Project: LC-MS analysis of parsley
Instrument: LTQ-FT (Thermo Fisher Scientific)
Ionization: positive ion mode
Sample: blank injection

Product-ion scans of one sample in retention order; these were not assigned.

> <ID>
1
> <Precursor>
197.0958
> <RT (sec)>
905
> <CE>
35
#,m/z,I (%)
1,104.9210,100
2,119.0140,32
3,178.9861,7
END

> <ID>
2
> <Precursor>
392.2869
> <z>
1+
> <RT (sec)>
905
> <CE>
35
#,m/z,I (%)
1,149.0701,100
2,149.9726,46
3,167.0016,37
4,167.9720,10
5,209.0415,7
6,253.1241,12
7,272.0795,9
8,276.2578,6
9,278.9031,14
10,280.0405,19
11,311.9360,5
12,314.1751,4
13,319.0353,5
14,323.1920,6
15,337.1767,6
16,346.0358,13
17,347.3745,18
18,348.9034,8
19,350.9797,86
20,351.9334,14
21,360.0841,4
22,364.7570,12
23,368.8933,4
24,373.1443,7
25,374.0069,38
26,375.0596,25
27,377.2010,7
28,381.2329,9
END

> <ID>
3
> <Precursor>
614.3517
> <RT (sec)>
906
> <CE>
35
#,m/z,I (%)
1,220.9169,13
2,310.2433,15
3,355.9117,21
4,518.1241,15
5,521.4133,26
6,555.2722,100
7,567.7919,11
8,569.0623,6
9,571.0876,26
10,573.2130,60
11,575.5350,8
12,579.3046,12
13,582.0130,46
14,594.3130,35
15,596.2643,96
16,597.1813,66
17,598.0639,7
18,598.8416,42
19,603.9208,41
END

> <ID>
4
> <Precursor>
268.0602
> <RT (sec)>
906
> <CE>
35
#,m/z,I (%)
1,195.0533,3
2,195.9736,3
3,211.1500,4
4,212.1315,100
5,223.1712,5
6,225.1585,6
7,227.0048,37
8,237.9888,4
9,240.1260,4
10,241.1279,4
11,244.9340,6
12,248.0412,3
13,250.1021,45
14,252.0821,4
END

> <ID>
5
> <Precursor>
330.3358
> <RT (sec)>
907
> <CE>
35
#,m/z,I (%)
1,284.0197,3
2,289.0556,10
3,312.3345,100
4,313.2438,13
5,315.2607,3
END

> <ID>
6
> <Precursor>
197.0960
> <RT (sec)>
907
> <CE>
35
#,m/z,I (%)
1,105.0066,100
2,119.0232,31
3,179.0524,5
END

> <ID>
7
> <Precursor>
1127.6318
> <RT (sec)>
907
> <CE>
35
#,m/z,I (%)
1,1099.6526,100
END

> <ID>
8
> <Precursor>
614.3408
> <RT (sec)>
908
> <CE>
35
#,m/z,I (%)
1,262.8491,13
2,357.0713,34
3,463.4470,14
4,484.3945,73
5,508.1468,16
6,524.9948,9
7,538.2604,81
8,568.0186,52
9,579.1182,35
10,582.7562,81
11,595.6658,100
12,596.5837,42
13,597.3227,32
14,599.8107,49
END

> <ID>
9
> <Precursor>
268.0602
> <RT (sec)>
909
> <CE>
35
#,m/z,I (%)
1,159.0910,3
2,212.1574,100
3,226.8568,26
4,235.9771,5
5,240.0555,4
6,244.9544,13
7,248.9677,6
8,250.0458,47
9,252.0905,6
END

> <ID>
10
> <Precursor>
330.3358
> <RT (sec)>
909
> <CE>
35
#,m/z,I (%)
1,106.0263,11
2,268.3174,4
3,287.9509,4
4,289.0624,6
5,294.0711,3
6,312.3734,100
END

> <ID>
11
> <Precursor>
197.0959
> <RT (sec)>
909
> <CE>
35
#,m/z,I (%)
1,105.0300,100
2,119.0312,34
3,179.0114,6
END

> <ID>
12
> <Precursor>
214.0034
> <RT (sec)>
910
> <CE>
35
#,m/z,I (%)
1,88.0617,5
2,127.0585,4
3,158.0035,17
4,170.0466,4
5,171.1567,9
6,172.9710,100
7,196.0415,31
8,197.1752,6
END

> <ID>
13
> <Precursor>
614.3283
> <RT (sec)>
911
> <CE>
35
#,m/z,I (%)
1,356.0085,34
2,358.1144,76
3,388.3768,11
4,393.3380,17
5,419.1797,15
6,500.4210,50
7,551.3228,8
8,567.8361,10
9,569.8006,24
10,572.7111,61
11,575.9310,11
12,583.0901,40
13,596.1132,100
14,596.9134,53
15,597.9584,55
16,607.2357,45
END

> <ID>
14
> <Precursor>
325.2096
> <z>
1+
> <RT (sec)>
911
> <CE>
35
#,m/z,I (%)
1,213.1656,3
2,268.1704,80
3,269.1924,100
4,307.0808,4
END

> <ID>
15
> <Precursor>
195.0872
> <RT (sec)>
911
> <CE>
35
#,m/z,I (%)
1,89.0682,4
2,109.9549,4
3,124.0215,3
4,133.0117,8
5,138.0868,100
6,151.1089,5
7,162.9918,19
8,165.1067,3
9,167.0858,3
10,177.0448,79
11,179.0009,6
12,180.9572,4
END

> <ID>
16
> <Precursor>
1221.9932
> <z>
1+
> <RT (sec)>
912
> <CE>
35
#,m/z,I (%)
1,554.5074,6
2,666.2188,6
3,765.8389,5
4,767.1613,3
5,778.3965,12
6,866.4493,4
7,878.0941,38
8,890.1647,19
9,978.0773,17
10,979.2280,9
11,990.1727,39
12,991.0941,11
13,1070.3691,9
14,1090.1521,100
15,1091.1411,9
END

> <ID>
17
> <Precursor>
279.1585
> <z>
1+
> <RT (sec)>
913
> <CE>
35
#,m/z,I (%)
1,148.9532,24
2,166.9982,6
3,204.9844,100
4,238.0059,11
5,260.9861,11
END

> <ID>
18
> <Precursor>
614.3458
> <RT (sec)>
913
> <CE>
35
#,m/z,I (%)
1,267.2359,21
2,283.0035,11
3,434.3729,32
4,462.4026,14
5,468.2946,8
6,534.0532,33
7,568.1315,22
8,569.6045,24
9,572.7464,47
10,576.8969,59
11,578.0920,100
12,586.4714,16
13,590.8748,20
14,594.5434,9
15,595.4455,36
16,596.3149,97
17,597.8687,16
18,598.9443,21
END

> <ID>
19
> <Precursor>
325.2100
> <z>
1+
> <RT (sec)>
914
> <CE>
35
#,m/z,I (%)
1,212.0719,4
2,213.0552,3
3,268.2335,67
4,269.2912,100
5,306.9721,3
END

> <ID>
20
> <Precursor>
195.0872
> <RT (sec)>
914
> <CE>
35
#,m/z,I (%)
1,89.0129,6
2,110.0240,4
3,132.9473,5
4,138.0436,100
5,151.0656,8
6,153.9463,3
7,162.9146,24
8,176.9478,93
9,178.9980,4
END

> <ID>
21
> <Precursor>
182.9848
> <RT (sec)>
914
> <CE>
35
#,m/z,I (%)
1,141.8392,100
END

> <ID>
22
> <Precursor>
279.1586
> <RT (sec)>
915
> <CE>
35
#,m/z,I (%)
1,149.0337,27
2,167.0586,10
3,204.9056,100
4,237.9052,19
5,260.9964,10
END

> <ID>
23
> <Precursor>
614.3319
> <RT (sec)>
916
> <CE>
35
#,m/z,I (%)
1,198.8075,17
2,221.2825,13
3,275.3060,13
4,293.0684,17
5,313.3837,17
6,315.1439,23
7,403.8886,15
8,415.3102,19
9,423.3419,45
10,482.9930,12
11,526.8105,22
12,530.0339,39
13,535.5118,36
14,551.9507,15
15,563.9052,12
16,567.8047,25
17,568.8431,21
18,571.1902,47
19,578.0516,60
20,584.9805,7
21,586.8179,20
22,593.1961,25
23,597.2755,100
24,599.0453,11
25,606.7300,55
END

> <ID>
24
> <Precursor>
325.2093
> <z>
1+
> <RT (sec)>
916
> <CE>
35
#,m/z,I (%)
1,212.1940,3
2,213.1607,3
3,268.1575,73
4,269.1513,100
5,307.1137,4
END

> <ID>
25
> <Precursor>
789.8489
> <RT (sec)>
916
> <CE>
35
#,m/z,I (%)
1,692.6152,100
2,702.9279,54
3,753.9200,39
4,764.4095,39
5,771.9575,67
6,772.5786,24
END

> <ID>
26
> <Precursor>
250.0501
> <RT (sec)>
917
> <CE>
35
#,m/z,I (%)
1,172.9928,5
2,208.9386,100
3,226.8382,27
4,231.7747,9
5,234.0758,7
END

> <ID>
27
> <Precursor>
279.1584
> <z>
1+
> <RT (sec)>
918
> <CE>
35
#,m/z,I (%)
1,148.9682,25
2,166.9550,5
3,204.8084,100
4,237.7812,14
5,261.0794,8
END

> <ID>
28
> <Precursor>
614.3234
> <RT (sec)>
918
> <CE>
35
#,m/z,I (%)
1,283.1533,59
2,346.1387,9
3,350.9215,6
4,458.3171,28
5,514.2213,27
6,517.4886,9
7,546.7908,12
8,557.4252,11
9,559.9188,5
10,567.1363,34
11,568.3145,20
12,570.8954,25
13,572.0196,16
14,574.0005,21
15,574.8917,13
16,576.8434,11
17,577.9924,9
18,578.9014,6
19,588.2296,17
20,595.4169,8
21,596.1837,100
22,597.1235,36
23,599.1770,20
24,612.8089,10
END

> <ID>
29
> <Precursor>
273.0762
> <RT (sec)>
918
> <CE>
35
#,m/z,I (%)
1,146.9116,4
2,148.0341,3
3,202.0245,4
4,203.1785,4
5,204.1099,4
6,217.2488,7
7,227.2032,6
8,231.9488,7
9,240.8506,23
10,243.0212,5
11,245.0903,4
12,249.8530,3
13,254.8954,100
END

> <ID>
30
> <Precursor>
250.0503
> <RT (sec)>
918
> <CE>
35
#,m/z,I (%)
1,173.0485,4
2,209.0033,100
3,226.9403,27
4,232.0629,4
5,233.9553,10
END
